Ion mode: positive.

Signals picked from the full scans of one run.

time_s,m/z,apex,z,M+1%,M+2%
1057,675.674,1.7e1,-,-,-
1057,476.429,1.4e1,-,-,-
1057,430.920,3.4e1,-,-,-
1057,750.546,2.5e1,-,-,-
1057,649.664,2.4e1,-,-,-
1057,482.472,2.3e1,-,-,-
1057,304.984,2.0e1,-,-,-
1057,469.934,1.9e1,-,-,-
1057,446.308,1.6e1,-,-,-
1057,498.913,1.5e1,-,-,-
1057,234.019,1.4e1,-,-,-
1058,594.606,6.3e1,-,-,-
1058,658.632,3.6e1,-,-,-
1058,507.470,1.9e1,-,-,-
1058,679.708,1.9e1,-,-,-
1058,687.673,1.8e1,-,-,-
1058,501.403,1.7e1,-,-,-
1058,582.602,4.9e1,-,-,-
1058,568.576,4.8e1,-,-,-
1058,522.512,3.5e1,-,-,-
1058,362.934,2.6e1,-,-,-
1058,541.443,2.0e1,-,-,-
1058,520.487,2.0e1,-,-,-
1058,599.523,2.0e1,-,-,-
1058,469.923,1.9e1,-,-,-
1058,619.465,1.8e1,-,-,-
1058,566.897,1.5e1,-,-,-
1059,605.580,3.8e1,-,-,-
1059,519.464,2.6e1,-,-,-
1059,457.351,1.5e1,-,-,-
1059,511.509,1.4e1,-,-,-
1059,265.970,5.0e1,-,-,-
1059,567.572,3.9e1,-,-,-
1059,537.510,2.3e1,-,-,-
1059,532.490,1.9e1,-,-,-
1059,962.608,1.5e1,-,-,-
1060,622.630,6.5e1,-,-,-
1060,632.609,5.2e1,-,-,-
1060,445.325,2.8e1,-,-,-
1060,523.498,2.7e1,-,-,-
1060,750.533,2.1e1,-,-,-
1060,660.656,4.1e1,1,65,-
1060,638.663,3.4e1,-,-,-
1060,565.556,3.3e1,-,-,-
1060,481.451,1.7e1,-,-,-
1061,522.501,3.3e1,-,-,-
1061,551.531,3.1e1,-,-,-
1061,628.582,3.0e1,-,-,-
1061,663.659,2.3e1,-,-,-
1061,509.481,2.3e1,-,-,-
1061,618.598,6.2e1,-,-,-
1061,578.570,5.9e1,-,-,-
1061,562.533,4.6e1,-,-,-
1061,548.528,3.9e1,-,-,-
1061,678.697,3.7e1,-,-,-
1061,584.616,3.1e1,-,-,-
1061,523.505,3.1e1,-,-,-
1061,613.539,2.8e1,-,-,-
1061,716.715,2.7e1,-,-,-
1061,493.454,2.6e1,-,-,-
1062,650.661,5.3e1,-,-,-
1062,553.559,3.4e1,-,-,-
1062,563.529,2.5e1,-,-,-
1062,508.497,2.5e1,-,-,-
1062,670.636,2.5e1,-,-,-
1062,680.717,1.9e1,-,-,-
1062,473.233,1.7e1,-,-,-
1062,636.642,5.1e1,-,-,-
1062,577.549,3.6e1,-,-,-
1062,581.591,2.6e1,-,-,-
1062,597.621,2.5e1,-,-,-
1062,666.691,2.4e1,-,-,-
1062,486.271,2.1e1,-,-,-
1062,569.472,1.4e1,-,-,-
1063,590.568,6.2e1,1,47,-
1063,595.593,3.8e1,-,-,-
1063,549.513,2.8e1,-,-,-
1063,719.546,2.7e1,-,-,-
1063,506.469,2.6e1,-,-,-
1063,708.511,2.5e1,-,-,-
1063,544.479,1.7e1,-,-,-
1063,510.502,3.6e1,-,-,-
1063,528.425,2.0e1,-,-,-
1064,648.652,6.2e1,-,-,-
1064,586.534,4.0e1,-,-,-
1064,615.554,3.7e1,-,-,-
1064,558.498,3.2e1,-,-,-
1064,521.490,2.8e1,-,-,-
1064,570.477,2.7e1,-,-,-
1064,535.498,2.6e1,-,-,-
1064,582.601,5.3e1,-,-,-
1064,610.636,5.2e1,1,39,-
1064,674.662,4.4e1,-,-,-
1064,676.676,4.4e1,1,47,-
1064,644.608,4.1e1,-,-,-
1064,609.625,3.1e1,-,-,-
1064,539.536,2.9e1,-,-,-
1064,413.272,2.8e1,-,-,-
1064,555.570,2.5e1,-,-,-
1064,763.530,2.4e1,-,-,-
1064,452.414,1.8e1,-,-,-
1064,655.593,1.8e1,-,-,-
1064,673.663,1.6e1,-,-,-
1064,514.530,1.6e1,-,-,-
1064,750.517,1.5e1,-,-,-
1065,588.549,5.2e1,-,-,-
1065,624.655,4.4e1,1,50,-
1065,617.573,4.0e1,-,-,-
1065,357.269,3.3e1,-,-,-
1065,601.547,2.8e1,-,-,-
1065,487.372,2.6e1,-,-,-
1065,158.972,2.2e1,-,-,-
1065,443.337,2.2e1,-,-,-
1065,530.465,1.6e1,-,-,-
1065,341.943,1.6e1,-,-,-
1065,424.361,1.5e1,-,-,-
1065,322.302,1.5e1,-,-,-
1065,538.540,5.9e1,-,-,-
1065,595.602,3.1e1,-,-,-
1065,759.509,2.2e1,-,-,-
1065,702.704,2.0e1,-,-,-
1066,634.631,6.0e1,-,-,-
1066,622.638,4.9e1,-,-,-
1066,602.574,4.2e1,-,-,-
1066,577.558,4.1e1,-,-,-
1066,607.597,3.7e1,-,-,-
1066,508.489,3.2e1,-,-,-
1066,621.628,3.1e1,-,-,-
1066,512.524,2.7e1,-,-,-
1066,556.584,2.4e1,-,-,-
1066,598.641,2.3e1,-,-,-
1066,498.505,2.2e1,-,-,-
1067,338.350,6.5e1,-,-,-
1067,576.553,5.4e1,-,-,-
1067,660.650,3.8e1,-,-,-
1067,581.584,3.7e1,-,-,-
1067,600.551,3.5e1,-,-,-
1067,546.512,3.2e1,-,-,-
1067,640.591,2.5e1,-,-,-
1067,678.697,2.3e1,-,-,-
1067,680.700,2.1e1,-,-,-
1067,491.425,1.8e1,-,-,-
1067,568.582,4.7e1,1,40,-
1067,537.524,2.8e1,-,-,-
1067,313.243,2.8e1,-,-,-
1067,597.628,2.3e1,-,-,-
1067,612.646,1.5e1,-,-,-
1068,554.576,4.9e1,-,-,-
1068,145.990,3.6e1,-,-,-
1068,504.850,3.2e1,-,-,-
1069,665.685,5.1e1,-,-,-
1069,505.841,4.3e1,-,-,-
1070,328.900,6.3e1,-,-,-
1070,467.284,4.8e1,-,-,-
1070,165.990,6.5e1,-,-,-
1070,286.898,5.5e1,-,-,-
1070,284.914,5.2e1,-,-,-
1070,246.873,3.8e1,-,-,-
1071,145.933,4.9e1,-,-,-
1071,124.960,4.6e1,-,-,-
1071,441.812,2.3e1,-,-,-
1071,112.964,4.2e1,-,-,-
1071,283.912,3.8e1,-,-,-
1071,224.995,2.8e1,-,-,-
1071,158.005,2.8e1,-,-,-
1072,254.918,6.2e1,-,-,-
1072,126.969,4.4e1,-,-,-
1072,230.883,1.9e1,-,-,-
1073,253.912,4.3e1,-,-,-
1073,133.933,4.9e1,-,-,-
1073,341.808,3.3e1,-,-,-
1073,294.864,2.9e1,-,-,-
1073,353.843,2.3e1,-,-,-
1073,148.936,1.8e1,-,-,-
1074,293.864,4.5e1,-,-,-
1074,370.840,3.1e1,-,-,-
1074,139.931,2.2e1,-,-,-
1074,296.873,1.4e1,-,-,-
1075,156.970,5.8e1,-,-,-
1075,137.995,2.3e1,-,-,-
1075,449.807,2.2e1,-,-,-
1075,375.796,2.0e1,-,-,-
1075,296.866,1.9e1,-,-,-
1076,142.969,5.3e1,-,-,-
1076,398.776,2.2e1,-,-,-
1076,109.971,1.6e1,-,-,-
1076,214.896,1.5e1,-,-,-
1076,109.023,2.2e1,-,-,-
1076,273.901,2.0e1,-,-,-
1077,102.015,1.4e1,-,-,-
1077,180.993,1.8e1,-,-,-
1077,425.797,1.5e1,-,-,-
1078,304.893,4.2e1,-,-,-
1078,155.992,3.0e1,-,-,-
1078,262.865,2.8e1,-,-,-
1078,153.004,1.9e1,-,-,-
1078,299.906,6.3e1,-,-,-
1078,453.790,5.5e1,-,-,-
1078,260.883,3.1e1,-,-,-
1078,127.462,1.6e1,-,-,-
1079,110.522,4.1e1,-,-,-
1079,125.971,1.7e1,-,-,-
1079,297.898,1.6e1,-,-,-
1079,127.971,2.1e1,-,-,-
1079,180.997,2.0e1,-,-,-
1079,301.893,2.0e1,-,-,-
1079,449.794,1.8e1,-,-,-
1079,597.642,1.6e1,-,-,-
1080,275.895,5.9e1,-,-,-
1080,241.892,5.7e1,-,-,-
1080,304.900,4.8e1,-,-,-
1080,256.894,3.4e1,-,-,-
1080,126.966,2.9e1,-,-,-
1080,288.893,1.8e1,-,-,-
1080,141.004,1.6e1,-,-,-
1081,146.977,2.2e1,-,-,-
1081,276.897,2.9e1,-,-,-
1082,140.966,2.6e1,-,-,-
1082,361.802,2.2e1,-,-,-
1082,131.932,1.7e1,-,-,-
1082,187.958,1.5e1,-,-,-
1082,509.725,2.6e1,-,-,-
1082,131.973,1.9e1,-,-,-
1082,127.459,1.8e1,-,-,-
1083,117.941,3.2e1,-,-,-
1083,244.874,3.1e1,-,-,-
1083,142.968,6.4e1,-,-,-
1083,247.875,1.6e1,-,-,-
1084,276.902,3.6e1,-,-,-
1084,259.895,5.0e1,-,-,-
1085,318.801,2.6e1,-,-,-
1085,127.968,1.5e1,-,-,-
1085,304.896,3.3e1,-,-,-
1085,525.727,1.6e1,-,-,-
1086,159.975,6.0e1,-,-,-
1086,147.973,3.8e1,-,-,-
1088,114.968,6.2e1,-,-,-
1089,512.835,2.4e1,-,-,-
1089,117.940,2.1e1,-,-,-
1090,509.725,2.1e1,-,-,-
1090,131.977,1.8e1,-,-,-
1090,143.964,4.9e1,-,-,-
1090,149.957,2.5e1,-,-,-
1090,131.973,2.3e1,-,-,-
1090,131.935,1.7e1,-,-,-
1091,453.795,2.7e1,-,-,-
1091,288.893,1.6e1,-,-,-
1091,114.970,6.5e1,-,-,-
1091,363.796,6.2e1,-,-,-
1091,275.891,2.3e1,-,-,-
1091,481.722,1.4e1,-,-,-
1092,285.895,2.1e1,-,-,-
1092,126.969,2.0e1,-,-,-
1093,241.891,2.3e1,-,-,-
1093,304.898,3.2e1,-,-,-
1093,117.938,2.8e1,-,-,-
1093,318.801,2.3e1,-,-,-
1093,149.954,1.7e1,-,-,-
1094,235.880,1.5e1,-,-,-
1094,145.936,3.8e1,-,-,-
1095,256.892,2.2e1,-,-,-
1096,139.968,6.4e1,-,-,-
1098,171.995,1.5e1,-,-,-
1098,140.957,1.5e1,-,-,-
1098,275.898,1.9e1,-,-,-
1100,126.968,1.8e1,-,-,-
1101,111.023,2.4e1,-,-,-
1101,115.973,3.4e1,-,-,-
1101,363.800,3.2e1,-,-,-
1102,186.962,5.5e1,-,-,-
1102,303.891,2.3e1,-,-,-
1102,453.780,1.9e1,-,-,-
1103,111.970,3.0e1,-,-,-
1106,111.976,3.6e1,-,-,-
1106,263.874,2.8e1,-,-,-
1107,159.970,3.1e1,-,-,-
1107,287.897,2.6e1,-,-,-
1107,303.896,2.0e1,-,-,-
1107,112.959,1.7e1,-,-,-
1108,235.875,1.8e1,-,-,-
1109,408.797,2.3e1,-,-,-
1109,241.893,1.5e1,-,-,-
1110,145.934,3.8e1,-,-,-
1111,146.940,1.7e1,-,-,-
1111,159.975,3.0e1,-,-,-
1111,408.788,2.2e1,-,-,-
1111,241.893,1.5e1,-,-,-
1112,143.966,4.1e1,-,-,-
1113,135.948,2.6e1,-,-,-
1113,114.971,2.4e1,-,-,-
1113,146.945,1.7e1,-,-,-
1114,263.874,2.7e1,-,-,-
1114,193.927,1.4e1,-,-,-
1115,100.935,2.0e1,-,-,-
1115,182.977,3.6e1,-,-,-
1115,107.955,1.9e1,-,-,-
1117,163.944,1.7e1,-,-,-
1118,246.871,3.4e1,-,-,-
1118,146.941,2.9e1,-,-,-
1120,117.938,4.5e1,-,-,-
1120,114.969,1.8e1,-,-,-
1121,142.967,3.5e1,-,-,-
1121,100.935,2.4e1,-,-,-
1123,145.935,3.4e1,-,-,-
1123,163.948,1.5e1,-,-,-
1124,182.965,1.9e1,-,-,-
1124,135.948,3.5e1,-,-,-
1125,258.891,3.7e1,-,-,-
1125,186.959,3.6e1,-,-,-
1125,107.953,2.4e1,-,-,-
1127,143.965,4.7e1,-,-,-
1127,135.951,3.6e1,-,-,-
1128,146.942,3.2e1,-,-,-
1128,263.871,2.1e1,-,-,-
1129,107.952,2.6e1,-,-,-
1129,241.890,1.5e1,-,-,-
1130,246.868,3.0e1,-,-,-
1130,159.974,2.0e1,-,-,-
1131,408.789,1.7e1,-,-,-
1131,262.861,1.5e1,-,-,-
1132,154.974,1.4e1,-,-,-
1133,186.964,4.3e1,-,-,-
1133,258.891,3.4e1,-,-,-
1133,163.950,2.1e1,-,-,-
1139,159.973,1.8e1,-,-,-
1140,145.933,5.1e1,-,-,-
1140,182.973,2.0e1,-,-,-
1141,139.968,2.2e1,-,-,-
1143,182.965,2.0e1,-,-,-
1144,159.968,1.5e1,-,-,-
1144,246.875,2.0e1,-,-,-
1145,107.954,2.2e1,-,-,-
1145,263.874,1.5e1,-,-,-
1146,143.964,4.1e1,1,15,-
1146,146.940,3.0e1,-,-,-
1147,246.870,1.6e1,-,-,-
1148,186.962,3.7e1,-,-,-
1149,163.944,2.6e1,-,-,-
1150,146.944,2.5e1,-,-,-
1151,114.970,1.6e1,-,-,-
1151,130.972,3.5e1,-,-,-
1152,258.887,2.5e1,-,-,-
1153,130.972,3.5e1,-,-,-
1153,159.970,1.5e1,-,-,-
1153,117.939,5.0e1,-,-,-
1157,143.964,3.9e1,-,-,-
1157,107.954,3.0e1,-,-,-
1158,145.936,4.6e1,-,-,-
1158,130.969,3.5e1,-,-,-
1158,258.890,1.5e1,-,-,-
1160,186.961,3.0e1,-,-,-
1161,163.946,2.1e1,-,-,-
1162,139.970,1.6e1,-,-,-
1162,139.963,1.4e1,-,-,-
1163,163.944,2.0e1,-,-,-
1165,186.966,2.0e1,-,-,-
